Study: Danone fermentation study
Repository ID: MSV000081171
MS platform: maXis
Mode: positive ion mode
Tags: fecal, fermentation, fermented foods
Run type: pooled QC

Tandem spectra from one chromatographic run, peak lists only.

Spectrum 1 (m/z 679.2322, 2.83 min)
365.137|1.000;337.106|0.712;366.141|0.261;338.103|0.152;365.078|0.087;365.051|0.062;676.049|0.044;641.001|0.043;585.558|0.038;608.924|0.036;412.415|0.034;339.115|0.032;367.139|0.031

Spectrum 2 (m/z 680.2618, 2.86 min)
365.135|1.000;337.104|0.523;366.141|0.163;338.109|0.105;367.142|0.040;337.060|0.034;559.909|0.032

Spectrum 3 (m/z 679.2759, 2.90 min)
365.133|1.000;337.102|0.482;366.140|0.159;338.107|0.077;337.045|0.043

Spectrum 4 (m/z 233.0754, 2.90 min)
233.079|1.000;105.036|0.145;179.006|0.089;186.010|0.068;209.060|0.067;222.953|0.046;211.946|0.044;136.928|0.035;215.023|0.035;107.036|0.033;116.969|0.032;190.986|0.028

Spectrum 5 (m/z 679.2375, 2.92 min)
365.134|1.000;337.102|0.538;366.138|0.231;338.106|0.078;337.068|0.059;512.053|0.050;367.134|0.045;493.009|0.038;364.959|0.035;339.110|0.033;150.065|0.031;337.192|0.030

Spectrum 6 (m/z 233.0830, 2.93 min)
105.033|1.000;215.023|0.730;157.049|0.388;192.975|0.288;163.029|0.279;150.986|0.252;218.052|0.243;221.080|0.243;231.096|0.234;167.021|0.225;210.975|0.207;199.018|0.189;188.898|0.144

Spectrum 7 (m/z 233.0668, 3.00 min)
105.033|1.000;215.020|0.492;209.066|0.394;178.047|0.341;195.052|0.303;120.964|0.295;101.058|0.288;211.046|0.257;197.014|0.250;204.981|0.250;178.066|0.220;196.230|0.212;163.068|0.205;85.064|0.197;198.016|0.182;115.077|0.174;143.086|0.159;210.923|0.144;229.032|0.129

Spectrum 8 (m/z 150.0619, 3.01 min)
105.033|1.000;150.063|0.896;77.039|0.167;110.014|0.122;146.021|0.087;106.040|0.083;128.973|0.083;95.048|0.073;128.016|0.073

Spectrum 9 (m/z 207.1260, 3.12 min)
207.124|1.000;165.114|0.662;105.032|0.343;148.084|0.220;195.051|0.174;101.058|0.116;175.025|0.070;83.059|0.063;195.021|0.062;166.102|0.056;145.025|0.053;152.062|0.053;178.010|0.053;165.077|0.051;116.984|0.049;195.953|0.049;197.008|0.048;151.040|0.039;205.130|0.037;124.085|0.033;180.130|0.033;202.997|0.033;179.002|0.032;187.054|0.032

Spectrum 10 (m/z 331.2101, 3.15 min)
149.060|1.000;331.210|0.620;105.031|0.075;329.190|0.054

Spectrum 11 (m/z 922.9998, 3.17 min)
923.012|1.000;789.987|0.706;677.979|0.472;247.932|0.228;453.947|0.214;321.930|0.192;790.989|0.174;565.965|0.136;678.976|0.098;545.954|0.085;563.969|0.085;341.933|0.080;339.937|0.068;229.924|0.065;245.939|0.065;320.915|0.064;431.950|0.064;454.936|0.064;565.924|0.059;657.970|0.054;185.949|0.051;299.927|0.051;543.946|0.049;147.823|0.047;271.917|0.046;318.888|0.046;256.966|0.045;675.981|0.045;566.955|0.044;259.934|0.042;342.913|0.041;564.972|0.041;237.970|0.039;677.879|0.039;166.019|0.037;254.974|0.037

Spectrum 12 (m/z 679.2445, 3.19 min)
365.135|1.000;337.102|0.659;366.139|0.246;338.103|0.103;367.133|0.069;337.045|0.043;488.379|0.033;364.783|0.031

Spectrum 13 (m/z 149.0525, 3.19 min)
105.032|1.000;77.040|0.052;95.052|0.050

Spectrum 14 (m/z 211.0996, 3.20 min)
149.059|1.000;105.032|0.117;125.987|0.117;143.996|0.073;77.036|0.062;190.004|0.062;84.957|0.060;105.019|0.060;173.046|0.060;173.004|0.057;205.041|0.057;106.032|0.054;188.117|0.049

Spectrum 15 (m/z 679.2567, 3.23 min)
365.135|1.000;337.102|0.517;366.135|0.142;338.109|0.136;337.050|0.047;366.052|0.047;365.255|0.033;367.141|0.032

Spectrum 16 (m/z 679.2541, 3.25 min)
365.136|1.000;337.105|0.528;366.139|0.162;338.109|0.063;367.133|0.030

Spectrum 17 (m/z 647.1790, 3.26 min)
333.063|1.000;337.105|0.600;334.066|0.436;335.060|0.168;338.108|0.099

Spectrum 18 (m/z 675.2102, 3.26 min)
365.136|1.000;333.064|0.424;366.139|0.257;334.065|0.074;337.103|0.051;335.073|0.036

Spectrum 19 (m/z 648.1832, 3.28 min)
333.063|1.000;337.104|0.880;335.060|0.295;334.065|0.256;338.108|0.148;336.060|0.049

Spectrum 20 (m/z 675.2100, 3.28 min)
365.136|1.000;333.064|0.482;366.137|0.202;337.102|0.056;334.065|0.037

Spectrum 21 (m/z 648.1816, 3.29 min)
337.105|1.000;333.063|0.669;338.108|0.166;335.061|0.125;334.066|0.096

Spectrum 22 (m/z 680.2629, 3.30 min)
365.135|1.000;337.105|0.608;366.139|0.337;338.109|0.160;365.061|0.035;367.138|0.035

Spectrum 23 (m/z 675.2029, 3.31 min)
365.136|1.000;337.103|0.351;333.065|0.124;338.105|0.075;366.136|0.062;215.030|0.060;149.058|0.052;334.071|0.050;163.080|0.046;398.950|0.040;365.836|0.038;644.992|0.037;609.448|0.036;580.909|0.035;194.119|0.034;187.082|0.033;244.969|0.031;498.025|0.031;562.467|0.031;520.951|0.030

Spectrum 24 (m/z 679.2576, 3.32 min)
365.136|1.000;337.104|0.582;366.138|0.127;338.113|0.079;367.147|0.035;377.175|0.032;365.072|0.031

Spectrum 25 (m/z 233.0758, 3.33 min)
233.079|1.000;105.035|0.115;215.015|0.082;197.007|0.048;209.244|0.047;105.017|0.042;106.035|0.033;114.946|0.030;160.987|0.030;188.926|0.023

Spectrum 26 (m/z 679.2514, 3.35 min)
365.135|1.000;337.104|0.589;366.138|0.402;338.110|0.065;365.059|0.059;105.033|0.038;367.133|0.035;368.110|0.035;140.966|0.031;426.493|0.031;475.120|0.031

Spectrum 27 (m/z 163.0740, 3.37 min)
163.074|1.000;105.033|0.458;139.982|0.113;82.102|0.077;149.061|0.063;84.959|0.059;150.057|0.056;130.046|0.052;99.965|0.038

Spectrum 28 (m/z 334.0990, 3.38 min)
149.059|1.000;150.065|0.148;334.095|0.110;105.031|0.051;179.003|0.038

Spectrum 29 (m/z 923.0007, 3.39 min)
923.012|1.000;789.990|0.674;677.972|0.401;565.962|0.132;321.929|0.119;247.931|0.103;453.950|0.103;790.990|0.094;250.911|0.074;678.983|0.061;433.941|0.051;657.975|0.049;259.933|0.049;341.933|0.045;339.943|0.042;268.934|0.041;563.959|0.041;342.923|0.036;210.922|0.035;789.874|0.032;229.924|0.032;675.977|0.031;350.986|0.030;452.939|0.030;566.976|0.030;734.866|0.028;228.909|0.028;246.916|0.028;182.974|0.027;299.927|0.027;921.341|0.027;454.933|0.026;543.954|0.026;474.949|0.025;277.926|0.024;321.753|0.024

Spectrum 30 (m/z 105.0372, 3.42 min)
105.034|1.000;77.039|0.247;95.048|0.048

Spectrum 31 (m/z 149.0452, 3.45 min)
105.034|1.000;126.051|0.041;77.037|0.036

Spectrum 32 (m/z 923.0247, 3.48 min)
923.011|1.000;789.985|0.721;677.980|0.495;247.937|0.203;433.940|0.183;321.927|0.170;565.963|0.156;319.933|0.144;678.975|0.128;453.950|0.125;245.938|0.122;790.991|0.117;431.946|0.102;341.936|0.098;451.946|0.087;339.943|0.076;657.964|0.073;233.076|0.067;299.925|0.065;566.965|0.063;545.968|0.062;337.107|0.057;677.909|0.056;583.967|0.055;259.933|0.054;266.927|0.049;655.961|0.046;327.979|0.043;234.962|0.042;525.949|0.041;99.020|0.038;454.937|0.037;230.931|0.036

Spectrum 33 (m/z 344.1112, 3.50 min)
163.074|1.000;105.033|0.253;164.077|0.182;298.076|0.094;149.060|0.061;165.085|0.052;325.923|0.048;155.072|0.044;254.062|0.039;117.005|0.036;195.981|0.036;246.995|0.036;316.071|0.033;233.072|0.032

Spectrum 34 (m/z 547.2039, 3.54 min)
337.106|1.000;338.109|0.280;233.080|0.224;337.055|0.103;133.968|0.099;241.021|0.088;339.987|0.086;526.519|0.066;500.935|0.064;362.933|0.060;108.109|0.058;242.994|0.056;348.108|0.054;408.494|0.054;371.081|0.053;199.038|0.051;398.055|0.051;525.994|0.051;543.960|0.051;333.009|0.049;342.029|0.049;467.534|0.049;469.056|0.047;137.026|0.045;228.918|0.045;278.869|0.043;414.989|0.043;276.965|0.041;505.015|0.041;237.150|0.039;303.060|0.039;333.727|0.039;235.064|0.037;339.019|0.037;416.818|0.037;477.041|0.037

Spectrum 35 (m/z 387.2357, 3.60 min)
387.237|1.000;136.930|0.393;215.024|0.385;149.061|0.333;93.067|0.267;244.973|0.267;355.085|0.237;329.037|0.222;173.097|0.193;299.148|0.193;335.073|0.178;354.872|0.178;173.004|0.170;267.053|0.170;325.361|0.170;345.032|0.170;201.025|0.163;279.122|0.163;266.993|0.156;282.078|0.156;123.114|0.148;385.002|0.148;327.215|0.133;363.915|0.133;320.022|0.126;369.746|0.126;275.075|0.119

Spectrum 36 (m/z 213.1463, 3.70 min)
213.146|1.000;105.033|0.205;106.035|0.126;150.059|0.091;200.098|0.081;137.096|0.079;149.057|0.079;143.996|0.072;133.936|0.069;208.992|0.064;79.023|0.054;165.003|0.052;84.963|0.049;154.941|0.049;172.950|0.047;201.093|0.044

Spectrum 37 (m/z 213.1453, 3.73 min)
213.148|1.000;172.956|0.166;210.930|0.148;149.055|0.135;162.006|0.114;150.062|0.109;201.932|0.099;191.022|0.091;106.044|0.078;84.957|0.073;181.002|0.073;109.101|0.065;95.019|0.062;161.986|0.062;105.018|0.057;126.091|0.057;83.082|0.055;123.118|0.055;155.036|0.055;168.020|0.055;206.973|0.055;125.980|0.052;176.939|0.049;195.124|0.047

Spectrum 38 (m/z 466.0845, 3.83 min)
466.086|1.000;156.009|0.178;156.074|0.110;370.142|0.091;148.964|0.086;415.965|0.079;416.005|0.079;316.902|0.077;218.023|0.075;344.919|0.070;157.021|0.068;160.984|0.068;432.985|0.068;154.030|0.065;246.111|0.065;125.056|0.063;342.910|0.061;256.955|0.058;308.872|0.058;343.761|0.058;378.832|0.058;448.200|0.058;139.982|0.056;155.074|0.056;354.145|0.056;402.449|0.056;445.123|0.056;464.299|0.056;365.031|0.054;215.031|0.051;318.779|0.051;324.847|0.051;417.997|0.051;448.395|0.051;451.025|0.051;101.070|0.049

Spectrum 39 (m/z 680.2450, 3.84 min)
365.135|1.000;337.103|0.692;366.137|0.231;338.111|0.104;367.144|0.078;339.125|0.033

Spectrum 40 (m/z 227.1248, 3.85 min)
227.123|1.000;105.033|0.594;149.057|0.211;186.947|0.121;212.063|0.091;152.046|0.087;113.057|0.084;195.013|0.084;158.962|0.081;200.003|0.081;87.042|0.074;209.079|0.074;117.998|0.070;163.927|0.070;184.986|0.070;197.007|0.070
